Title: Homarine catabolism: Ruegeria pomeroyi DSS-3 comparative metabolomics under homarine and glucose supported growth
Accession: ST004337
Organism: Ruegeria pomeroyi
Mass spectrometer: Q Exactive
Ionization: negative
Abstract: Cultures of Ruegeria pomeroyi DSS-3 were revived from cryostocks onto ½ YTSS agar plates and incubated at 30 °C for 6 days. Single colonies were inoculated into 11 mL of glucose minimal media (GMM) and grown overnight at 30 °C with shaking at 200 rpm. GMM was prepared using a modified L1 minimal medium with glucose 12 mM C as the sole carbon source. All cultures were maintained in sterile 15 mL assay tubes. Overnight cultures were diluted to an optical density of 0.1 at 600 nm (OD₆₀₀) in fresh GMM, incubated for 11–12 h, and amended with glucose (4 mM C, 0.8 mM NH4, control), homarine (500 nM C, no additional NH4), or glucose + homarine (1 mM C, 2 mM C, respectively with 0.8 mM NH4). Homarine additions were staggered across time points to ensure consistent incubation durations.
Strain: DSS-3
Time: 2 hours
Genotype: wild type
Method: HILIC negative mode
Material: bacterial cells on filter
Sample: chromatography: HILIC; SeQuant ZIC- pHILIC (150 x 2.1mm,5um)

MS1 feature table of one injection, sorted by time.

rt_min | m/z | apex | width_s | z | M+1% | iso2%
22.76 | 196.062 | 4.6e4 | 14 | - | - | -
22.77 | 123.030 | 6.4e4 | 11 | - | - | -
22.77 | 143.035 | 6.3e4 | 19 | - | - | -
22.77 | 169.051 | 4.5e4 | 18 | - | - | -
22.77 | 176.065 | 3.7e4 | 9 | - | - | -
22.77 | 96.984 | 3.6e4 | 18 | - | - | -
22.79 | 61.027 | 4.5e4 | 9 | - | - | -
22.80 | 119.035 | 3.9e4 | 14 | - | - | -
22.82 | 61.009 | 5.0e4 | 10 | - | - | -
22.82 | 238.948 | 3.8e4 | 10 | - | - | -
22.84 | 89.013 | 1.0e5 | 69 | - | - | -
22.84 | 255.100 | 5.1e4 | 20 | - | - | -
22.84 | 237.124 | 4.6e4 | 27 | - | - | -
22.84 | 135.038 | 4.4e4 | 18 | - | - | -
22.85 | 134.960 | 4.1e4 | 9 | - | - | -
22.87 | 214.080 | 1.2e5 | 40 | - | - | -
22.87 | 222.915 | 1.0e5 | 144 | - | - | -
22.87 | 103.039 | 4.5e4 | 27 | - | - | -
22.87 | 99.008 | 3.5e4 | 7 | - | - | -
22.93 | 61.026 | 5.1e4 | 38 | - | - | -
22.95 | 61.002 | 1.2e5 | 10 | - | - | -
22.96 | 164.057 | 5.1e4 | 9 | - | - | -
22.96 | 189.041 | 4.8e4 | 9 | - | - | -
22.98 | 280.905 | 9.2e4 | 12 | - | - | -
22.98 | 61.009 | 6.2e4 | 27 | - | - | -
22.98 | 283.637 | 4.7e4 | 77 | - | - | -
22.99 | 262.907 | 5.7e4 | 42 | - | - | -
23.01 | 156.942 | 2.0e5 | 143 | - | - | -
23.01 | 140.965 | 1.3e5 | 125 | - | - | -
23.01 | 124.014 | 5.2e4 | 9 | - | - | -
23.01 | 160.909 | 4.6e4 | 6 | - | - | -
23.01 | 115.006 | 3.3e4 | 6 | - | - | -
23.07 | 148.961 | 1.6e5 | 60 | - | - | -
23.07 | 214.933 | 7.0e4 | 35 | - | - | -
23.07 | 255.100 | 5.5e4 | 4 | - | - | -
23.07 | 225.089 | 5.3e4 | 6 | - | - | -
23.09 | 165.030 | 5.5e4 | 10 | - | - | -
23.09 | 158.908 | 4.0e4 | 42 | - | - | -
23.09 | 96.984 | 3.8e4 | 10 | - | - | -
23.09 | 99.027 | 3.6e4 | 8 | - | - | -
23.10 | 180.957 | 1.3e5 | 154 | - | - | -
23.10 | 107.037 | 6.3e4 | 23 | - | - | -
23.12 | 118.008 | 6.9e4 | 30 | - | - | -
23.12 | 152.983 | 3.9e4 | 10 | - | - | -
23.12 | 134.046 | 3.9e4 | 8 | - | - | -
23.12 | 132.039 | 3.7e4 | 9 | - | - | -
23.13 | 100.984 | 2.1e5 | 149 | - | - | -
23.13 | 218.104 | 4.7e4 | 13 | - | - | -
23.13 | 132.029 | 4.5e4 | 9 | - | - | -
23.13 | 102.987 | 4.2e4 | 12 | - | - | -
23.17 | 61.017 | 1.8e5 | 8 | - | - | -
23.17 | 61.010 | 4.3e4 | 6 | - | - | -
23.17 | 115.006 | 4.3e4 | 7 | - | - | -
23.18 | 132.983 | 1.0e5 | 84 | - | - | -
23.18 | 169.051 | 5.0e4 | 8 | - | - | -
23.18 | 165.066 | 4.4e4 | 9 | - | - | -
23.18 | 160.070 | 3.8e4 | 9 | - | - | -
23.20 | 61.016 | 1.2e5 | 7 | - | - | -
23.20 | 148.062 | 3.7e4 | 20 | - | - | -
23.21 | 188.954 | 7.2e4 | 51 | - | - | -
23.21 | 255.100 | 4.8e4 | 7 | - | - | -
23.23 | 61.017 | 1.4e5 | 12 | - | - | -
23.23 | 231.088 | 5.5e4 | 17 | - | - | -
23.23 | 103.039 | 5.4e4 | 24 | - | - | -
23.23 | 208.072 | 3.9e4 | 5 | - | - | -
23.23 | 93.000 | 3.4e4 | 11 | - | - | -
23.24 | 85.039 | 1.4e5 | 7 | - | - | -
23.24 | 262.907 | 5.7e4 | 6 | - | - | -
23.24 | 195.088 | 5.5e4 | 31 | - | - | -
23.24 | 119.043 | 4.6e4 | 12 | - | - | -
23.24 | 174.041 | 4.4e4 | 14 | - | - | -
23.24 | 227.057 | 4.1e4 | 13 | - | - | -
23.26 | 226.815 | 6.4e4 | 32 | - | - | -
23.26 | 170.046 | 4.6e4 | 8 | - | - | -
23.26 | 192.052 | 4.3e4 | 12 | - | - | -
23.26 | 80.011 | 3.8e4 | 8 | - | - | -
23.26 | 106.016 | 3.6e4 | 8 | - | - | -
23.28 | 61.003 | 1.1e5 | 14 | - | - | -
23.28 | 206.952 | 4.9e4 | 11 | - | - | -
23.28 | 188.082 | 3.9e4 | 11 | - | - | -
23.29 | 169.051 | 7.2e4 | 21 | - | - | -
23.31 | 211.073 | 4.5e4 | 13 | - | - | -
23.31 | 134.960 | 4.5e4 | 27 | - | - | -
23.32 | 133.040 | 2.9e5 | 29 | - | - | -
23.32 | 116.927 | 1.3e5 | 18 | - | - | -
23.32 | 256.890 | 7.5e4 | 34 | - | - | -
23.32 | 63.999 | 7.3e4 | 23 | - | - | -
23.32 | 132.039 | 5.6e4 | 8 | - | - | -
23.32 | 240.089 | 4.3e4 | 13 | - | - | -
23.34 | 158.072 | 5.9e4 | 39 | - | - | -
23.34 | 163.025 | 5.9e4 | 10 | - | - | -
23.34 | 145.040 | 5.6e4 | 19 | - | - | -
23.34 | 171.138 | 5.2e4 | 33 | - | - | -
23.34 | 233.104 | 4.4e4 | 6 | - | - | -
23.35 | 246.930 | 8.7e4 | 45 | - | - | -
23.35 | 176.065 | 6.5e4 | 19 | - | - | -
23.35 | 242.105 | 6.3e4 | 7 | - | - | -
23.35 | 147.019 | 6.3e4 | 24 | - | - | -
23.35 | 172.976 | 6.2e4 | 50 | - | - | -
23.35 | 258.100 | 5.3e4 | 11 | - | - | -
23.35 | 225.089 | 4.6e4 | 13 | - | - | -
23.37 | 61.017 | 1.6e5 | 5 | - | - | -
23.37 | 138.038 | 5.5e4 | 6 | - | - | -
23.37 | 199.073 | 4.8e4 | 12 | - | - | -
23.37 | 190.081 | 4.2e4 | 14 | - | - | -
23.38 | 178.073 | 9.2e4 | 9 | - | - | -
23.38 | 78.958 | 8.3e4 | 49 | - | - | -
23.38 | 126.066 | 7.2e4 | 13 | - | - | -
23.38 | 243.100 | 6.9e4 | 8 | - | - | -
23.38 | 130.013 | 6.6e4 | 10 | - | - | -
23.38 | 84.021 | 5.6e4 | 10 | - | - | -
23.38 | 123.067 | 4.7e4 | 8 | - | - | -
23.38 | 259.095 | 4.4e4 | 8 | - | - | -
23.40 | 235.083 | 7.1e4 | 15 | - | - | -
23.40 | 194.068 | 6.9e4 | 10 | - | - | -
23.40 | 84.044 | 6.2e4 | 13 | - | - | -
23.40 | 161.035 | 5.7e4 | 9 | - | - | -
23.40 | 146.046 | 5.5e4 | 8 | - | - | -
23.40 | 82.960 | 5.4e4 | 8 | - | - | -
23.40 | 236.079 | 5.2e4 | 8 | - | - | -
23.40 | 112.022 | 4.8e4 | 7 | - | - | -
23.40 | 115.004 | 4.4e4 | 13 | - | - | -
23.42 | 179.046 | 6.1e4 | 4 | - | - | -
23.42 | 229.084 | 5.8e4 | 24 | - | - | -
23.42 | 163.070 | 4.4e4 | 5 | - | - | -
23.42 | 144.019 | 4.0e4 | 7 | - | - | -
23.43 | 61.001 | 2.4e5 | 6 | - | - | -
23.43 | 206.057 | 6.8e4 | 12 | - | - | -
23.43 | 109.022 | 6.2e4 | 7 | - | - | -
23.43 | 204.052 | 5.5e4 | 10 | - | - | -
23.43 | 123.948 | 5.2e4 | 33 | - | - | -
23.43 | 229.073 | 4.2e4 | 10 | - | - | -
23.46 | 328.925 | 8.2e4 | 44 | - | - | -
23.46 | 148.062 | 6.1e4 | 8 | - | - | -
23.46 | 219.052 | 4.5e4 | 11 | - | - | -
23.48 | 241.084 | 7.4e4 | 44 | - | - | -
23.48 | 149.082 | 5.5e4 | 10 | - | - | -
23.48 | 144.975 | 5.4e4 | 16 | - | - | -
23.49 | 84.989 | 6.8e4 | 58 | - | - | -
23.49 | 228.070 | 5.3e4 | 14 | - | - | -
23.49 | 227.058 | 5.3e4 | 10 | - | - | -
23.49 | 61.026 | 5.2e4 | 9 | - | - | -
23.49 | 136.039 | 4.5e4 | 6 | - | - | -
23.49 | 107.011 | 4.3e4 | 10 | - | - | -
23.51 | 185.082 | 6.8e4 | 91 | - | - | -
23.51 | 237.124 | 5.3e4 | 7 | - | - | -
23.51 | 160.909 | 5.1e4 | 9 | - | - | -
23.52 | 101.982 | 4.3e4 | 10 | - | - | -
23.54 | 108.055 | 1.4e5 | 27 | - | - | -
23.54 | 119.060 | 1.1e5 | 72 | - | - | -
23.54 | 174.078 | 7.4e4 | 36 | - | - | -
23.54 | 151.025 | 6.0e4 | 9 | - | - | -
23.54 | 255.100 | 5.1e4 | 16 | - | - | -
23.56 | 107.037 | 8.9e4 | 8 | - | - | -
23.56 | 167.065 | 5.8e4 | 10 | - | - | -
23.56 | 174.041 | 5.6e4 | 12 | - | - | -
23.56 | 216.052 | 4.9e4 | 9 | - | - | -
23.57 | 96.044 | 7.3e4 | 24 | - | - | -
23.57 | 271.095 | 6.6e4 | 14 | - | - | -
23.59 | 75.993 | 8.9e4 | 90 | - | - | -
23.59 | 183.067 | 6.9e4 | 43 | - | - | -
23.59 | 206.057 | 6.0e4 | 5 | - | - | -
23.60 | 142.040 | 9.8e4 | 22 | - | - | -
23.60 | 76.990 | 9.3e4 | 21 | - | - | -
23.60 | 250.948 | 9.3e4 | 55 | - | - | -
23.60 | 170.046 | 5.4e4 | 6 | - | - | -
23.62 | 171.067 | 3.3e5 | 84 | - | - | -
23.62 | 172.970 | 1.1e5 | 65 | - | - | -
23.62 | 169.025 | 9.1e4 | 5 | - | - | -
23.62 | 112.022 | 7.8e4 | 10 | - | - | -
23.62 | 119.043 | 7.2e4 | 14 | - | - | -
23.62 | 123.905 | 6.3e4 | 7 | - | - | -
23.62 | 61.027 | 5.5e4 | 13 | - | - | -
23.62 | 152.082 | 5.3e4 | 32 | - | - | -
23.64 | 61.016 | 2.6e5 | 6 | - | - | -
23.64 | 156.907 | 2.0e5 | 19 | - | - | -
23.64 | 162.078 | 1.3e5 | 23 | - | - | -
23.64 | 226.073 | 8.8e4 | 28 | - | - | -
23.64 | 201.041 | 7.4e4 | 11 | - | - | -
23.64 | 146.046 | 6.9e4 | 6 | - | - | -
23.64 | 142.014 | 6.5e4 | 14 | - | - | -
23.64 | 196.062 | 6.0e4 | 48 | - | - | -
23.64 | 123.066 | 5.8e4 | 6 | - | - | -
23.64 | 77.013 | 5.6e4 | 9 | - | - | -
23.65 | 173.082 | 1.7e5 | 55 | - | - | -
23.65 | 61.036 | 1.6e5 | 23 | - | - | -
23.65 | 61.998 | 1.2e5 | 10 | - | - | -
23.65 | 214.081 | 1.2e5 | 8 | - | - | -
23.65 | 406.902 | 7.6e4 | 22 | - | - | -
23.65 | 260.079 | 6.0e4 | 11 | - | - | -
23.65 | 243.100 | 5.6e4 | 12 | - | - | -
23.67 | 95.979 | 2.4e5 | 55 | - | - | -
23.67 | 61.017 | 1.8e5 | 7 | - | - | -
23.67 | 200.094 | 6.9e4 | 25 | - | - | -
23.68 | 202.073 | 3.1e5 | 110 | - | - | -
23.68 | 115.014 | 2.7e5 | 21 | - | - | -
23.68 | 96.976 | 1.7e5 | 307 | - | - | -
23.68 | 92.049 | 1.5e5 | 121 | - | - | -
23.68 | 161.082 | 1.1e5 | 21 | - | - | -
23.68 | 103.039 | 7.5e4 | 8 | - | - | -
